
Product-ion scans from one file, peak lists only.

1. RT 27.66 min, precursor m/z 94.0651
- 53.0388 [0.03]
- 77.0386 [0.02]
- 81.0335 [0.01]
- 94.0651 [1.00]
